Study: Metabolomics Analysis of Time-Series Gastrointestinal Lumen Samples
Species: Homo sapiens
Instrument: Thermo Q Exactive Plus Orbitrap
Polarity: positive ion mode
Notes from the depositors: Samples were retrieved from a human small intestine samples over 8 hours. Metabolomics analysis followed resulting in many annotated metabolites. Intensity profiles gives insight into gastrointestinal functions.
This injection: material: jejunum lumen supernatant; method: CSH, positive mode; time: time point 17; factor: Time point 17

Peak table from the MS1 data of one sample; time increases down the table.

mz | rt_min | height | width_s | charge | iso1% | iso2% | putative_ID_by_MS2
130.160 | 0.06 | 1.4e6 | 11 | - | - | - | C8H20N+
130.160 | 0.25 | 1.3e6 | 8 | - | - | - | C8H20N+
388.183 | 0.37 | 3.1e7 | 1 | 1 | 17 | - |
707.224 | 0.38 | 1.5e7 | 2 | 1 | 28 | - |
533.328 | 0.38 | 4.3e6 | 2 | 1 | 29 | - |
570.312 | 0.38 | 1.6e6 | 2 | - | - | - | C29H48NO8S+
271.076 | 0.38 | 1.1e6 | 4 | 1 | 10 | - |
204.087 | 0.38 | 1.0e6 | 1 | - | - | - |
498.290 | 0.38 | 9.9e5 | 2 | - | - | - |
294.156 | 0.38 | 9.9e5 | 1 | - | - | - |
222.098 | 0.38 | 8.8e5 | 1 | - | - | - |
516.301 | 0.38 | 8.3e5 | 2 | - | - | - |
365.107 | 0.39 | 2.2e7 | 2 | 1 | 13 | 3 |
360.151 | 0.39 | 4.6e6 | 2 | 1 | 14 | 2 |
343.125 | 0.39 | 3.6e6 | 2 | 1 | 13 | 3 |
325.114 | 0.39 | 2.1e6 | 2 | 1 | 13 | - |
163.061 | 0.39 | 8.7e5 | 2 | - | - | - |
765.184 | 0.39 | 8.7e5 | 2 | 1 | 22 | - |
413.202 | 0.40 | 3.0e6 | 2 | 1 | 16 | 3 |
478.166 | 0.40 | 1.8e6 | 2 | - | - | - |
244.080 | 0.40 | 1.7e6 | 2 | - | - | - | C8H15NNaO6+
132.102 | 0.40 | 1.1e6 | 2 | - | - | - |
204.124 | 0.41 | 2.0e6 | 2 | 1 | 8 | - | C9H18NO4+
155.055 | 0.41 | 1.4e6 | 2 | - | - | - |
433.095 | 0.41 | 8.3e5 | 2 | - | - | - |
173.079 | 0.41 | 3.3e6 | 2 | 1 | 6 | - |
136.049 | 0.41 | 2.4e6 | 2 | 1 | 4 | - |
162.113 | 0.41 | 2.3e6 | 2 | 1 | 7 | - | C7H16NO3+
217.105 | 0.41 | 1.7e6 | 2 | - | - | - |
236.073 | 0.41 | 1.3e6 | 3 | 1 | 12 | - |
146.093 | 0.41 | 1.0e6 | 2 | - | - | - |
195.124 | 0.42 | 1.9e6 | 4 | 1 | 8 | - |
151.097 | 0.42 | 1.4e6 | 3 | 1 | 5 | 10 |
166.087 | 0.42 | 1.1e6 | 4 | - | - | - |
163.124 | 0.43 | 1.2e6 | 2 | - | - | - |
533.328 | 0.44 | 1.2e7 | 3 | 1 | 31 | 5 |
283.153 | 0.44 | 4.7e6 | 2 | 1 | 14 | - | C13H24NaO5+
516.301 | 0.44 | 2.2e6 | 3 | 1 | 27 | - |
251.138 | 0.44 | 2.1e6 | 3 | 1 | 11 | 4 | C11H20N2NaO3+
570.312 | 0.44 | 1.9e6 | 3 | 1 | 33 | - | C29H48NO8S+
480.280 | 0.44 | 1.5e6 | 3 | 1 | 33 | - |
135.102 | 0.44 | 1.2e6 | 3 | - | - | - |
462.269 | 0.44 | 1.0e6 | 3 | 1 | 33 | - |
538.283 | 0.44 | 8.5e5 | 2 | 1 | 26 | - |
130.160 | 0.45 | 1.0e7 | 2 | 1 | 10 | - | C8H20N+
195.089 | 0.45 | 5.9e6 | 2 | 1 | 8 | - |
498.291 | 0.45 | 3.1e6 | 2 | 1 | 33 | - |
152.071 | 0.45 | 2.7e6 | 3 | 1 | 8 | - | C8H10NO2+
229.156 | 0.45 | 2.5e6 | 3 | 1 | 11 | - | C11H21N2O3+
172.134 | 0.45 | 2.5e6 | 3 | 1 | 9 | - | C9H18NO2+
306.229 | 0.45 | 1.9e6 | 2 | 1 | 16 | - | C15H32NO5+
123.117 | 0.45 | 1.5e6 | 3 | 1 | 10 | - |
227.176 | 0.45 | 1.2e6 | 2 | 1 | 11 | - |
169.123 | 0.45 | 1.1e6 | 2 | - | - | - |
181.073 | 0.45 | 8.5e5 | 4 | - | - | - |
581.369 | 0.46 | 1.4e6 | 2 | 1 | 30 | - |
263.140 | 0.46 | 8.7e5 | 2 | 1 | 16 | - |
595.352 | 0.47 | 1.4e6 | 2 | 1 | 34 | 8 |
310.203 | 0.47 | 1.2e6 | 2 | 1 | 14 | - |
593.336 | 0.47 | 1.2e6 | 2 | 1 | 33 | - |
517.333 | 0.48 | 4.8e7 | 2 | 1 | 29 | 4 |
464.285 | 0.48 | 4.6e7 | 2 | 1 | 29 | 3 |
482.295 | 0.48 | 1.8e7 | 2 | 1 | 29 | 3 |
545.364 | 0.48 | 4.7e6 | 2 | 1 | 32 | 6 |
999.606 | 0.48 | 4.4e6 | 2 | 1 | 57 | 27 |
522.288 | 0.48 | 2.4e6 | 2 | 1 | 32 | - |
182.191 | 0.48 | 2.0e6 | 2 | 1 | 15 | - | C12H24N+
591.320 | 0.48 | 1.1e6 | 2 | 1 | 37 | - |
251.186 | 0.48 | 1.0e6 | 2 | - | - | - |
1021.588 | 0.48 | 9.6e5 | 2 | 1 | 74 | - |
302.234 | 0.48 | 1.9e6 | 2 | - | - | - |
180.103 | 0.48 | 1.3e6 | 2 | - | - | - |
271.155 | 0.48 | 1.1e6 | 2 | 1 | 16 | - |
382.245 | 0.48 | 9.0e5 | 2 | - | - | - |
200.165 | 0.48 | 8.2e5 | 3 | - | - | - |
500.306 | 0.49 | 3.5e7 | 2 | 1 | 30 | 4 |
334.224 | 0.49 | 1.6e6 | 2 | 1 | 14 | - |
306.192 | 0.49 | 1.3e6 | 3 | 1 | 12 | - |
432.313 | 0.50 | 8.2e6 | 2 | 1 | 29 | 5 | Glycoursodeoxycholic acid, C26H43NO5 [M+H-H2O]+
414.302 | 0.50 | 6.6e6 | 2 | 1 | 30 | - | C26H40NO3+
226.181 | 0.50 | 5.8e6 | 2 | 1 | 15 | - |
450.323 | 0.50 | 4.8e6 | 2 | 1 | 26 | - |
244.192 | 0.50 | 4.3e6 | 2 | 1 | 11 | - |
575.375 | 0.50 | 4.2e6 | 2 | 1 | 36 | - |
207.160 | 0.50 | 3.4e6 | 2 | - | - | - |
289.250 | 0.50 | 1.7e6 | 2 | - | - | - |
495.381 | 0.50 | 1.5e6 | 2 | 1 | 32 | - |
224.186 | 0.50 | 9.1e5 | 2 | - | - | - |
965.617 | 0.51 | 2.0e6 | 2 | 1 | 59 | - |
314.234 | 0.51 | 1.6e6 | 3 | 1 | 17 | - |
280.228 | 0.51 | 8.8e5 | 2 | - | - | - |
466.318 | 0.51 | 1.7e8 | 2 | 1 | 29 | 5 |
448.307 | 0.51 | 4.9e7 | 2 | 1 | 28 | 3 | C26H42NO5+
483.345 | 0.51 | 4.8e7 | 2 | 1 | 29 | 5 | C26H47N2O6+
948.656 | 0.51 | 4.1e7 | 2 | 1 | 60 | 19 |
430.297 | 0.51 | 3.8e7 | 2 | 1 | 29 | - | C26H40NO4+
953.612 | 0.51 | 3.2e7 | 2 | 1 | 59 | 19 | C52H86N2NaO12+
931.630 | 0.51 | 2.4e7 | 2 | 1 | 60 | 19 | C52H87N2O12+
412.286 | 0.51 | 1.6e7 | 2 | 1 | 28 | - | C26H38NO3+
511.376 | 0.51 | 1.2e7 | 3 | 1 | 34 | 6 |
